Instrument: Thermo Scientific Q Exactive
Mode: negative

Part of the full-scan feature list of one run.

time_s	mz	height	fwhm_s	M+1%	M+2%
298	95.010	8.5e4	19	-	-
298	212.068	6.4e4	87	-	-
298	222.991	6.1e4	46	-	-
300	176.983	4.8e4	49	-	-
301	147.032	5.4e4	67	-	-
302	205.062	1.4e5	12	-	-
302	71.013	6.8e4	83	-	-
304	168.066	4.5e4	31	-	-
304	115.004	4.3e4	52	-	-
307	136.040	1.6e5	16	-	-
307	146.966	1.0e5	35	-	-
307	247.120	1.0e5	19	-	-
307	147.066	9.7e4	44	-	-
307	149.044	6.4e4	102	-	-
307	74.962	5.3e4	19	-	-
307	193.072	4.2e4	16	-	-
308	219.175	2.3e5	153	-	-
308	86.025	2.1e5	146	-	-
308	119.947	1.3e5	19	-	-
308	224.803	4.5e4	38	-	-
308	161.108	4.5e4	68	-	-
310	286.912	6.4e4	16	-	-
311	210.931	3.1e5	18	-	-
311	209.934	8.2e4	18	-	-
313	250.982	1.7e5	19	-	-
313	312.908	1.3e5	25	25	40
313	170.997	4.7e4	52	-	-
314	110.025	8.6e4	16	-	-
316	223.029	1.6e5	19	-	-
316	206.082	7.9e4	41	-	-
316	252.979	7.2e4	19	-	-
316	242.176	6.8e4	43	-	-
316	234.048	5.4e4	22	-	-
316	137.987	4.6e4	39	-	-
317	329.153	2.7e5	19	17	31
317	305.114	7.7e4	24	-	-
317	152.884	4.2e4	24	-	-
319	225.026	1.3e5	19	-	-
319	190.037	4.8e4	66	-	-
319	227.023	4.3e4	21	-	-
320	335.125	3.0e5	24	15	-
320	173.004	2.5e5	12	-	-
320	371.101	2.2e5	19	15	29
320	184.061	1.0e5	24	-	-
320	167.837	9.9e4	31	-	-
320	100.040	4.7e4	135	-	-
320	212.031	4.4e4	18	-	-
322	128.999	3.1e5	25	-	-
322	276.978	2.6e5	15	-	-
322	300.187	7.7e4	13	-	-
323	96.970	2.7e5	83	-	-
323	130.996	2.0e5	28	-	-
323	136.892	1.6e5	22	-	-
323	278.975	9.8e4	18	-	-
323	169.833	7.9e4	39	-	-
323	275.982	6.6e4	15	-	-
323	135.895	5.8e4	21	-	-
323	302.184	5.2e4	12	-	-
325	98.967	1.2e5	79	-	-
325	337.071	7.0e4	24	-	-
326	330.919	3.8e5	21	19	40
326	144.035	1.8e5	71	-	-
326	146.032	1.2e5	73	-	-
326	157.998	7.6e4	34	-	-
326	283.084	7.6e4	37	-	-
328	329.923	9.7e4	21	-	-
328	97.965	5.1e4	25	-	-
329	118.001	1.2e5	68	-	-
329	174.964	4.9e4	54	-	-
331	170.051	1.0e5	111	-	-
332	116.004	1.8e5	71	-	-
334	203.034	8.9e4	35	-	-
338	169.007	9.0e4	107	-	-
340	158.125	5.1e4	15	-	-
341	222.010	9.2e4	90	-	-
341	158.871	5.6e4	110	-	-
344	171.004	8.6e4	105	-	-
346	224.007	1.2e5	88	-	-
346	226.004	6.3e4	70	-	-
346	278.054	6.3e4	105	-	-
347	172.048	6.4e4	111	-	-
347	225.051	5.3e4	107	-	-
350	257.068	4.2e4	15	-	-
364	301.107	1.2e5	30	11	-
368	136.863	4.5e4	9	-	-
370	333.109	6.6e4	68	-	-
374	335.125	1.4e5	29	-	-
374	236.033	4.9e4	34	-	-
378	136.863	4.7e4	9	-	-
378	276.057	4.5e4	105	-	-
380	371.101	1.1e5	29	-	-
383	106.041	6.1e4	12	-	-
393	168.135	1.8e5	16	-	-
393	219.140	7.0e4	19	-	-
393	150.114	6.0e4	16	-	-
394	309.171	4.7e4	50	-	-
400	167.997	2.6e5	10	-	-
400	236.105	2.4e5	34	-	-
400	221.155	1.6e5	36	16	-
400	121.053	8.2e4	30	-	-
400	203.950	5.6e4	31	-	-
402	108.045	2.0e5	39	-	-
402	227.087	1.3e5	20	-	-
403	203.042	1.3e5	26	-	-
403	151.062	6.7e4	62	-	-
403	345.126	4.9e4	23	-	-
403	205.039	4.8e4	24	-	-
404	182.057	9.0e4	44	-	-
404	169.064	8.8e4	33	-	-
404	173.072	8.3e4	19	-	-
404	150.115	8.1e4	14	-	-
404	360.120	6.7e4	41	-	-
404	223.054	5.4e4	105	-	-
404	626.992	4.6e4	44	-	-
404	593.500	4.3e4	13	-	-
406	220.147	6.7e4	31	-	-
407	219.140	1.1e5	13	-	-
407	204.136	5.5e4	16	-	-
407	70.965	4.6e4	18	-	-
409	170.071	1.2e5	39	-	-
409	135.048	6.6e4	41	-	-
409	147.012	4.9e4	24	-	-
409	242.078	4.7e4	62	-	-
410	136.040	7.0e4	41	-	-
411	117.038	6.3e4	40	-	-
411	839.502	5.5e4	9	-	-
413	218.933	1.3e5	19	-	-
413	287.612	6.0e4	6	-	-
414	74.024	2.8e5	46	-	-
414	121.033	2.3e5	43	-	-
414	120.045	5.6e4	46	-	-
414	158.127	5.0e4	21	-	-
416	211.036	1.1e5	31	-	-
416	875.337	4.3e4	19	-	-
417	167.998	1.6e5	7	-	-
417	218.935	1.2e5	9	-	-
417	801.338	4.4e4	34	-	-
417	150.115	4.4e4	20	-	-
419	288.620	6.7e4	7	-	-
419	89.035	4.7e4	58	-	-
419	213.017	4.6e4	44	-	-
420	89.043	1.4e5	41	-	-
420	220.930	4.3e4	37	-	-
421	92.034	4.0e5	47	-	-
421	220.031	3.4e5	47	-	-
421	221.041	1.6e5	51	-	-
421	213.052	1.4e5	34	-	-
421	328.169	9.0e4	44	-	-
423	179.035	1.2e5	11	-	-
423	165.056	1.0e5	10	-	-
423	678.330	5.0e4	30	-	-
424	219.141	1.3e5	24	-	-
424	168.136	1.3e5	21	-	-
424	223.038	6.1e4	39	-	-
424	375.114	4.7e4	34	-	-
424	221.139	4.4e4	28	-	-
426	217.031	4.7e4	46	-	-
427	296.617	2.2e5	9	-	-
427	295.609	1.5e5	6	-	-
427	91.030	1.1e5	6	-	-
427	135.020	9.5e4	6	-	-
427	393.068	4.4e4	13	-	-
429	391.071	1.5e5	14	-	-
429	327.182	1.2e5	6	-	-
429	167.035	9.0e4	24	-	-
429	164.035	4.6e4	41	-	-
430	165.078	3.6e5	13	-	-
430	149.024	2.5e5	47	-	-
430	241.031	1.4e5	10	-	-
430	311.104	1.1e5	6	-	-
430	243.046	9.9e4	10	-	-
430	287.034	7.9e4	67	-	-
430	171.103	7.8e4	10	-	-
430	122.025	7.0e4	7	-	-
430	327.077	6.4e4	7	-	-
430	312.088	5.5e4	6	-	-
431	287.140	4.2e5	8	12	-
431	206.082	4.0e5	6	-	-
431	252.055	3.5e5	7	-	-
431	127.897	3.4e5	20	-	-
431	409.108	2.8e5	8	20	-
431	514.284	2.6e5	7	-	-
431	172.088	1.5e5	7	-	-
431	216.078	1.1e5	7	-	-
431	137.083	1.1e5	13	-	-
431	254.052	9.3e4	7	-	-
431	215.070	5.9e4	13	-	-
433	134.865	4.6e5	21	-	-
433	134.866	3.5e5	16	-	-
433	136.863	2.5e5	14	-	-
433	188.035	1.7e5	7	-	-
433	147.066	1.4e5	11	-	-
433	136.862	6.3e4	107	-	-
433	251.115	6.0e4	11	-	-
433	677.997	5.3e4	28	-	-
434	178.051	2.4e5	7	-	-
434	624.995	1.6e5	31	-	-
434	224.166	1.5e5	13	-	-
434	569.994	1.2e5	28	-	-
434	568.995	1.1e5	31	-	-
434	625.994	1.0e5	40	-	-
434	784.004	8.9e4	38	-	-
434	545.489	8.7e4	33	-	-
434	622.665	6.0e4	13	-	-
434	870.677	4.8e4	20	-	-
436	445.084	1.2e5	10	-	-
436	142.919	8.8e4	14	-	-
436	140.923	8.8e4	14	-	-
436	657.335	8.4e4	24	-	-
436	196.064	8.2e4	11	-	-
436	201.967	8.1e4	31	-	-
436	837.673	8.0e4	14	-	-
436	70.927	8.0e4	14	-	-
436	944.677	7.1e4	27	-	-
436	567.997	7.0e4	31	-	-
436	730.667	6.9e4	16	-	-
436	411.317	6.3e4	6	-	-
437	622.998	1.7e5	30	-	-
437	623.996	1.7e5	63	-	-
437	333.477	1.5e5	33	-	-
437	599.492	1.0e5	34	-	-
437	834.677	9.7e4	30	-	-
437	841.334	8.0e4	24	-	-
437	782.006	6.2e4	44	-	-
437	693.669	5.7e4	30	-	-
437	198.970	5.3e4	48	-	-
438	434.491	2.6e5	30	-	-
438	837.007	2.4e5	30	-	-
438	786.333	1.0e5	31	-	-
438	766.669	9.6e4	28	-	-
438	329.981	9.0e4	30	-	-
438	571.991	8.5e4	31	-	-
438	231.953	7.0e4	34	-	-
438	409.093	6.6e4	6	-	-
438	254.971	6.4e4	30	-	-
438	540.497	5.1e4	23	-	-
440	426.988	2.6e5	28	-	-
440	785.003	2.1e5	30	-	-
440	802.670	9.4e4	27	-	-
440	499.323	7.0e4	31	-	-
440	235.049	6.0e4	7	-	-
440	478.660	5.8e4	18	-	-
440	379.491	4.8e4	20	-	-
441	513.995	2.0e5	30	-	-
441	597.495	1.9e5	37	-	-
441	732.000	1.2e5	31	-	-
441	443.325	1.2e5	26	-	-
441	658.000	1.1e5	27	-	-
441	678.996	9.8e4	21	-	-
441	447.984	8.2e4	26	-	-
441	328.983	7.7e4	33	-	-
441	141.030	7.2e4	18	-	-
441	143.028	6.6e4	11	-	-
441	70.965	6.1e4	11	-	-
441	691.340	6.1e4	24	-	-
441	978.680	4.7e4	16	-	-
441	166.984	4.3e4	16	-	-
443	515.326	2.1e5	26	-	-
443	697.996	1.4e5	28	-	-
443	641.664	1.4e5	24	-	-
443	140.922	1.3e5	23	-	-
443	142.918	1.2e5	23	-	-
443	70.927	1.2e5	23	-	-
443	836.508	1.0e5	27	-	-
443	87.946	9.2e4	23	-	-
443	195.888	9.0e4	23	-	-
443	765.338	9.0e4	28	-	-
443	72.923	8.9e4	23	-	-
443	392.984	7.5e4	24	-	-
443	193.893	7.0e4	26	-	-
443	696.332	6.4e4	31	-	-
443	89.942	6.1e4	24	-	-
443	732.665	6.1e4	23	-	-
443	836.342	4.7e4	21	-	-
444	838.672	2.7e5	30	-	-
444	840.003	2.3e5	30	-	-
444	458.995	1.5e5	31	-	-
444	835.010	1.1e5	30	52	-
444	677.665	9.7e4	36	-	-
444	729.336	8.9e4	26	-	-
444	486.495	8.1e4	33	-	-
444	588.661	6.7e4	19	-	-
444	819.007	6.4e4	19	-	-
444	768.666	6.2e4	26	-	-
444	917.510	5.9e4	16	-	-
444	497.992	5.8e4	23	-	-
444	626.992	5.1e4	13	-	-
444	229.956	5.0e4	33	-	-
444	876.003	4.8e4	33	-	-
444	358.480	4.5e4	19	-	-
446	381.488	4.7e5	28	-	-
446	838.006	4.3e5	31	-	-
446	435.489	3.6e5	28	-	-
446	488.492	3.6e5	30	-	-
446	516.658	2.6e5	28	96	-
446	385.482	2.5e5	30	-	-
446	359.979	1.6e5	30	-	-
446	783.672	1.6e5	23	-	-
446	425.657	1.5e5	23	-	-
446	429.651	1.4e5	28	-	-
446	730.002	1.4e5	28	-	-
446	518.655	1.3e5	27	97	-
446	873.341	1.2e5	30	-	-
446	190.054	1.2e5	6	-	-
446	803.337	1.1e5	28	-	-
446	433.492	1.0e5	30	-	-
446	945.009	9.9e4	17	-	-
446	695.000	9.8e4	27	-	-
446	464.321	9.4e4	27	-	-
446	502.319	9.3e4	27	-	-
446	800.673	8.7e4	27	-	-
446	925.011	8.6e4	21	-	-
446	694.334	8.5e4	28	-	-
446	834.012	8.1e4	31	-	-
446	194.976	8.1e4	31	-	-
446	495.662	8.0e4	21	-	-
446	800.007	7.2e4	27	-	-
446	468.980	7.2e4	33	-	-
446	197.958	6.7e4	39	-	-
446	925.678	6.6e4	30	-	-
446	589.326	6.5e4	24	-	-
446	235.006	4.4e4	37	-	-
447	380.489	2.3e5	28	-	-
447	551.993	2.3e5	26	-	-
447	428.985	1.9e5	28	-	-
447	481.323	1.7e5	27	-	-
447	543.492	1.6e5	30	-	-
447	595.497	1.5e5	34	-	-
447	622.000	1.4e5	36	-	-
447	677.000	1.3e5	27	-	-
447	550.662	1.3e5	26	-	-
447	413.980	1.3e5	28	-	-
447	692.005	1.1e5	23	-	-
447	730.668	1.1e5	21	-	-
447	196.973	1.1e5	36	-	-
447	676.334	1.0e5	21	-	-
447	176.952	1.0e5	43	-	-
447	698.661	8.8e4	30	-	-
447	696.998	8.6e4	10	-	-
447	587.328	8.4e4	20	-	-
447	621.001	8.1e4	31	-	-
447	604.997	7.9e4	31	-	-
447	675.003	7.2e4	34	-	-
447	549.997	6.8e4	30	-	-
447	781.675	6.7e4	28	-	-
447	804.002	6.5e4	16	-	-
447	390.322	6.3e4	19	-	-
447	980.013	6.2e4	31	-	-
447	945.343	6.1e4	26	-	-
447	620.002	5.7e4	27	-	-
447	728.006	5.2e4	14	-	-
447	494.483	4.9e4	26	-	-
447	799.342	4.8e4	11	-	-
447	118.001	4.6e4	20	-	-
448	517.989	4.3e5	30	29	31
448	332.479	4.2e5	30	-	-
448	696.664	2.9e5	30	-	-
448	274.483	1.9e5	28	-	-
448	514.994	1.7e5	28	-	-
448	783.006	1.7e5	28	-	-
448	479.991	1.5e5	20	-	-
448	542.494	1.4e5	30	-	-
448	553.991	1.4e5	28	-	-
448	439.483	1.3e5	30	45	-
448	658.666	1.3e5	13	-	-
448	659.332	1.3e5	28	-	-
448	392.319	9.3e4	26	-	-
448	143.970	8.2e4	30	-	-
448	499.989	7.4e4	28	-	-
448	430.317	6.8e4	21	-	-
448	838.339	6.3e4	26	-	-
448	639.001	6.2e4	27	-	-
448	257.925	5.5e4	22	-	-
450	276.480	2.8e5	28	-	-
450	386.480	1.2e5	31	-	-
450	164.035	1.1e5	10	-	-
450	787.000	1.0e5	28	-	-
450	767.335	1.0e5	24	-	-
450	782.340	9.6e4	31	-	-
450	587.995	9.1e4	24	-	-
450	461.658	8.2e4	26	-	-
450	112.999	8.0e4	40	-	-
450	890.510	7.7e4	14	-	-
450	586.664	6.8e4	16	-	-
450	463.488	6.5e4	11	-	-
450	327.985	6.0e4	20	-	-
450	928.341	6.0e4	24	-	-
450	623.331	6.0e4	24	-	-
451	480.657	1.8e5	27	-	-
451	278.477	1.1e5	27	-	-
451	944.510	7.8e4	26	-	-
451	180.947	7.3e4	36	-	-
451	233.950	6.5e4	31	-	-
451	781.009	6.5e4	26	-	-
451	165.078	4.6e4	7	-	-
453	496.993	3.1e5	28	-	-
453	275.481	2.9e5	30	-	-
453	426.323	2.3e5	27	-	-
453	143.027	1.3e5	28	-	-
453	459.994	1.2e5	28	-	-
